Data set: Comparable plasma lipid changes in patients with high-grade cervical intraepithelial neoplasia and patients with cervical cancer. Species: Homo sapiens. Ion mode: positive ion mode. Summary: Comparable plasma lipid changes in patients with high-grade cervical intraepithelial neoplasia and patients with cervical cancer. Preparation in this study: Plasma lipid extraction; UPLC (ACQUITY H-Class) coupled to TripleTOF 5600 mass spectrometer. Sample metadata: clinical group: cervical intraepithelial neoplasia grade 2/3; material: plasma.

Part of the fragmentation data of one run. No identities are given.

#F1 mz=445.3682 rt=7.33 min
# Product m/z	rel_int (%)
445.3698	100
445.3638	58
59.0601	15
307.2941	15
429.0919	15
59.0710	8
289.2873	8
341.0214	8
428.3752	8

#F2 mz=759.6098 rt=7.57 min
# Product m/z	rel_int (%)
701.5522	100
701.5635	79
701.5373	79
701.5447	58
759.6000	57
759.6117	47
701.5298	26
723.5281	16
699.3722	11
184.0689	10

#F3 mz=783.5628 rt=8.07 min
# Product m/z	rel_int (%)
783.5534	100
783.5653	82
59.0643	3
132.1361	3
186.0773	3
635.9560	3
677.8890	3
679.8401	3
699.2174	3
701.6779	3

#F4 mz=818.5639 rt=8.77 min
# Product m/z	rel_int (%)
818.5667	100
806.5647	37
807.5481	37
807.5562	37
807.5722	37
807.5802	37
808.5803	33
807.5923	29
807.6003	25

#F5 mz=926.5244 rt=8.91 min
# Product m/z	rel_int (%)
926.5258	100
629.5453	12
828.5493	12
520.3211	6

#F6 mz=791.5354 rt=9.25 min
# Product m/z	rel_int (%)
791.5315	100
733.5605	63
733.5490	57
733.5298	42
733.5413	31
783.5737	26
782.5496	21
782.6010	21

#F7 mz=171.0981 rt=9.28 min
# Product m/z	rel_int (%)
171.1008	100
171.0952	41
89.0727	25
72.0513	16
112.0953	16
55.0556	8
92.0454	8
92.0590	8
94.0612	8
102.0882	8

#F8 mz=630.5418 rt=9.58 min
# Product m/z	rel_int (%)
630.5419	100
107.0903	5
213.1116	5
311.2323	5
393.7526	5
571.0324	5
595.4211	5
612.5497	5
613.3577	5
613.4452	5

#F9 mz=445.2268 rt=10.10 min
# Product m/z	rel_int (%)
445.2331	100
445.2242	79
429.0953	21
59.0603	10
59.0668	10
429.0807	10

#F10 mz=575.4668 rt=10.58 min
# Product m/z	rel_int (%)
575.4637	100
59.0637	22
59.0702	18
60.0669	7
294.9330	4
296.1743	4
488.4320	4
492.3148	4

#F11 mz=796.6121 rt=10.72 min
# Product m/z	rel_int (%)
796.6195	100
796.6035	88
760.5840	49
760.5723	44
760.5645	38
760.6035	27
184.0692	17
760.5450	17

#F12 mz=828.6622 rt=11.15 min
# Product m/z	rel_int (%)
828.6538	100
770.6033	86
770.5876	67
828.6741	67
828.6619	57
770.6111	48
770.6190	48
770.6347	33
770.5759	29
770.5602	19

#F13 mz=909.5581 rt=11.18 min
# Product m/z	rel_int (%)
909.5500	100
909.5585	71
909.5670	69
757.6013	10
757.6207	10

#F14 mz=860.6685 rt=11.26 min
# Product m/z	rel_int (%)
787.5802	100
860.6686	95
860.6603	69
787.5961	65
860.6769	61
787.6119	45
787.5683	35

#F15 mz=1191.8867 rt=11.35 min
# Product m/z	rel_int (%)
1191.9037	100
1191.8842	89
1191.8744	50
808.5758	22
786.6061	17
787.6089	17
809.5684	17
786.5784	11
788.6323	11
808.5517	11

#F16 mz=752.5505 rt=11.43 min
# Product m/z	rel_int (%)
752.5552	100
752.5474	84
752.5397	77
611.5356	31
611.5427	15
363.2902	7
390.2640	7
664.5836	7
699.5616	7
730.7199	7

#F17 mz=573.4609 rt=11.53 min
# Product m/z	rel_int (%)
573.4560	100
573.4628	53
59.0680	21
59.0604	16
556.4402	10
59.0875	5
149.0184	5
166.0725	5
242.7855	5
468.2365	5

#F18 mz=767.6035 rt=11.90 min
# Product m/z	rel_int (%)
767.5984	100
59.0602	5

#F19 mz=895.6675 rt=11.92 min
# Product m/z	rel_int (%)
895.6578	100
895.6790	66
837.6138	60
837.6056	53
837.6383	40
837.5933	33

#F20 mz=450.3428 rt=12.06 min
# Product m/z	rel_int (%)
450.3385	100
450.3445	75
59.0612	40
59.0655	25
60.0567	5
60.0655	5
128.9514	5
135.1170	5
145.1183	5
301.1255	5

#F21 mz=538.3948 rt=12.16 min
# Product m/z	rel_int (%)
538.3973	100
521.1330	67
521.1426	67
521.1556	51
538.3907	51
526.3680	34
283.0391	33
505.0959	33

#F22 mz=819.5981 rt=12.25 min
# Product m/z	rel_int (%)
819.6096	100
819.5974	80
500.1452	6
757.8047	6
759.2250	6
759.8402	6
760.5258	6
767.1837	6
771.2552	6

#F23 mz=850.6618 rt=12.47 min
# Product m/z	rel_int (%)
850.6558	100
850.6681	72
790.4943	32
790.5023	27
790.5142	22
184.0726	11
790.4308	11
838.6082	11

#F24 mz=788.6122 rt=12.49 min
# Product m/z	rel_int (%)
788.6128	100
788.6009	56
184.0671	4
612.8187	4
625.8566	4
695.7218	4
726.7498	4
726.8145	4
728.4190	4
728.5067	4

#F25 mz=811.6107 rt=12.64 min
# Product m/z	rel_int (%)
811.6075	100
811.6156	56
749.7745	6
753.5358	6

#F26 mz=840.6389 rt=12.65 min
# Product m/z	rel_int (%)
840.6391	100
840.6309	92
840.6473	74
153.1006	3
779.7620	3
780.6105	3
780.8276	3
780.9935	3

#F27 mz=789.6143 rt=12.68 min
# Product m/z	rel_int (%)
789.6084	100
789.6163	61
171.1152	3
657.9671	3
669.8679	3
676.3083	3
703.2209	3
726.5093	3
729.7919	3

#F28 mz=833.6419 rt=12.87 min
# Product m/z	rel_int (%)
833.6408	100
170.1296	6
355.0750	6
775.5464	6
775.6291	6

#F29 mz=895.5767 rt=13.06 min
# Product m/z	rel_int (%)
895.5786	100
810.5745	8
851.5797	8
547.3555	4

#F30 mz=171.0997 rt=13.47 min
# Product m/z	rel_int (%)
171.1021	100
171.0984	84
89.0697	51
72.0438	33
55.0617	16
55.0659	16
93.0564	16
102.0964	16
105.0382	16
107.0417	16

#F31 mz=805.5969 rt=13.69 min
# Product m/z	rel_int (%)
805.5891	100
805.6011	79
775.6832	12

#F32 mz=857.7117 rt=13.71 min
# Product m/z	rel_int (%)
799.6606	100
857.7203	82
799.6686	73
799.6486	63
799.6805	46
799.6366	28

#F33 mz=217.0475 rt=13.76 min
# Product m/z	rel_int (%)
158.0100	100
158.0065	65
158.0154	61
158.0189	39
217.0484	35
217.0443	26
98.9743	17
111.1173	9
158.9420	9

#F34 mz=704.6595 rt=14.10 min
# Product m/z	rel_int (%)
704.6610	100
704.6685	100
59.0602	23

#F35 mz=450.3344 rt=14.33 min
# Product m/z	rel_int (%)
450.3391	100
450.3301	78
59.0612	36
59.0667	31
420.3189	13
59.0753	8
420.3131	8
60.0578	2
60.0622	2
60.0721	2

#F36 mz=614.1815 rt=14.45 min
# Product m/z	rel_int (%)
579.5235	100
579.5371	77
579.5473	62
579.5303	46
614.1790	46
579.5609	38
597.5455	31
313.2663	23
341.2971	23

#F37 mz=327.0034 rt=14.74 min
# Product m/z	rel_int (%)
327.0007	100
250.9946	59
250.9991	53
174.9904	47
98.9827	41
250.9901	41
251.0058	41

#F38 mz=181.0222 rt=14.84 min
# Product m/z	rel_int (%)
139.9987	100
181.0205	84
181.0243	67
98.9771	51
164.0048	51
122.9706	33
139.9703	33
163.1068	33
163.9939	33

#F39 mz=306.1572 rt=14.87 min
# Product m/z	rel_int (%)
306.1530	100
289.2774	14
59.0688	7
201.9823	7
218.0422	7
220.9770	7
222.1000	7
222.9684	7
223.9611	7
229.0965	7

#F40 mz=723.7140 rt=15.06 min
# Product m/z	rel_int (%)
723.7135	100
59.0676	12

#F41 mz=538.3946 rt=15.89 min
# Product m/z	rel_int (%)
538.3974	100
521.1364	14
281.0509	11
505.0960	7

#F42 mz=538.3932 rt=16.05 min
# Product m/z	rel_int (%)
538.3880	100
538.4011	88
521.1303	35
521.1432	29
281.0558	18
505.0964	18

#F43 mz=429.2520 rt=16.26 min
# Product m/z	rel_int (%)
429.2473	100
429.2677	85
429.2765	85
429.2414	81
429.2853	78
429.2590	59
429.2326	56
429.2121	30
429.3234	30
429.0921	26

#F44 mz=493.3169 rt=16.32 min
# Product m/z	rel_int (%)
435.2600	100
435.2718	63
435.2659	53
493.3221	26
102.1281	21
435.2836	21
493.3127	21
411.2526	16

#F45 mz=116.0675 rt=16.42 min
# Product m/z	rel_int (%)
74.0982	100
72.0822	6

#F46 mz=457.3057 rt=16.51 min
# Product m/z	rel_int (%)
457.3072	100
173.0466	8
179.0245	8
296.1938	8
399.2191	8
440.2679	8

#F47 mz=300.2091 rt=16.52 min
# Product m/z	rel_int (%)
283.1750	100
283.1655	52
283.1821	52
300.2071	38
283.1869	33
88.1135	9
89.0550	9
177.1124	9
195.1180	9
242.0481	9

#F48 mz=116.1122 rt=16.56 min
# Product m/z	rel_int (%)
74.0991	100
72.0831	5

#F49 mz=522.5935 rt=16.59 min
# Product m/z	rel_int (%)
464.3044	100
464.2953	60
464.2862	50
464.3136	35
464.3227	30
522.5999	25

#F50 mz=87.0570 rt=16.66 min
# Product m/z	rel_int (%)
87.0581	100
87.0542	82
59.0479	5
59.0566	5
57.0575	2
58.0662	2
58.0715	2
59.0609	2
60.0455	2

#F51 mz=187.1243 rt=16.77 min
# Product m/z	rel_int (%)
187.1255	100
169.9729	55
169.9655	50
169.9692	50
187.1216	45
169.9600	39
104.9918	17
127.9536	17
145.0961	17
88.0207	11

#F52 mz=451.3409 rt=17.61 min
# Product m/z	rel_int (%)
451.3438	100
59.0667	33
59.0591	17

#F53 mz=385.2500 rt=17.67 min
# Product m/z	rel_int (%)
385.2473	100
385.2556	85
59.0644	54
59.0601	35

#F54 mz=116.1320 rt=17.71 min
# Product m/z	rel_int (%)
74.0993	100
72.0833	5

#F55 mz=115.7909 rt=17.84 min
# Product m/z	rel_int (%)
74.0983	100
72.0823	5

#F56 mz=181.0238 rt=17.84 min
# Product m/z	rel_int (%)
139.9955	100
181.0244	98
122.9738	56
122.9691	55
140.0005	49
139.9922	47
163.9958	41
122.9660	35
163.9922	28
163.9705	23

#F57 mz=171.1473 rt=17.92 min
# Product m/z	rel_int (%)
171.1483	100
72.0425	7
89.0724	7
60.0654	4
60.0797	4

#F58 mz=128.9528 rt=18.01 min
# Product m/z	rel_int (%)
128.9499	100
128.9563	100
128.9531	85
87.0572	15
112.0725	10
84.0774	10
84.0839	10
87.0546	10
111.1158	10
59.0646	5

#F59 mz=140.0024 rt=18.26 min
# Product m/z	rel_int (%)
98.9741	100
98.9783	78
98.9713	48
98.9825	35
139.9984	21
140.0034	21
98.9867	18
58.0675	13
98.0681	9
98.9474	9

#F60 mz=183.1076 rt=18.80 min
# Product m/z	rel_int (%)
142.0338	100
142.0372	71
142.0422	24
124.0224	15
126.0891	10
141.0656	10

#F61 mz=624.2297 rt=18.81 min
# Product m/z	rel_int (%)
624.2288	100
221.0844	13
295.0956	13
369.1224	13
602.2811	13
607.1941	13
607.2637	6

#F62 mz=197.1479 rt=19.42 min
# Product m/z	rel_int (%)
113.0304	100
155.0773	100
152.9277	64
80.9600	32
95.0267	32
